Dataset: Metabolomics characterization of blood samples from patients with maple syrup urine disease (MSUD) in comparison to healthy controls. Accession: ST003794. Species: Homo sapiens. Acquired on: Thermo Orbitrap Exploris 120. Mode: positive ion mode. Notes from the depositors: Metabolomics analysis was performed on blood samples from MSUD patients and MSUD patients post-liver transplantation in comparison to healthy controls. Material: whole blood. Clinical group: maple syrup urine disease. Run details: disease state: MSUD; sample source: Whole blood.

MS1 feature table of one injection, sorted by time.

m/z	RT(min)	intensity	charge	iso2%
364.8005	0.46	5.5e5	-	-
348.8265	0.46	5.1e5	-	-
600.6902	0.46	4.9e5	-	-
470.8043	0.46	4.9e5	-	-
381.1673	0.46	3.2e5	-	-
696.6816	0.46	3.1e5	-	-
169.0947	0.46	2.8e5	-	-
684.6546	0.46	2.7e5	-	-
296.8132	0.46	2.6e5	-	-
210.8821	0.46	2.4e5	-	-
418.7908	0.47	1.5e6	-	-
400.8194	0.47	1.4e6	-	-
518.7260	0.47	1.2e6	-	-
584.7159	0.47	1.1e6	-	-
486.7783	0.47	1.0e6	-	-
568.7421	0.47	9.9e5	-	-
332.8320	0.47	9.7e5	-	-
448.7411	0.47	8.9e5	-	-
468.8069	0.47	7.8e5	-	-
350.8035	0.47	7.3e5	-	-
402.8167	0.47	7.0e5	-	-
180.9039	0.47	6.4e5	-	-
552.7686	0.47	6.3e5	-	-
450.7385	0.47	6.0e5	-	-
366.7774	0.47	5.1e5	-	-
436.7626	0.47	4.9e5	-	-
213.2074	0.47	4.3e5	-	-
384.8455	0.47	4.0e5	-	-
504.7499	0.47	3.9e5	-	-
626.7014	0.47	3.7e5	-	-
770.6162	0.47	3.2e5	-	-
310.8367	0.47	2.9e5	-	-
760.5863	0.47	2.4e5	-	-
171.0530	0.47	1.2e6	-	-
508.6972	0.47	1.2e6	-	-
474.7520	0.47	1.2e6	-	-
506.6998	0.47	1.1e6	-	-
348.8059	0.47	1.1e6	-	-
476.7493	0.47	1.0e6	-	-
284.8138	0.47	1.0e6	-	-
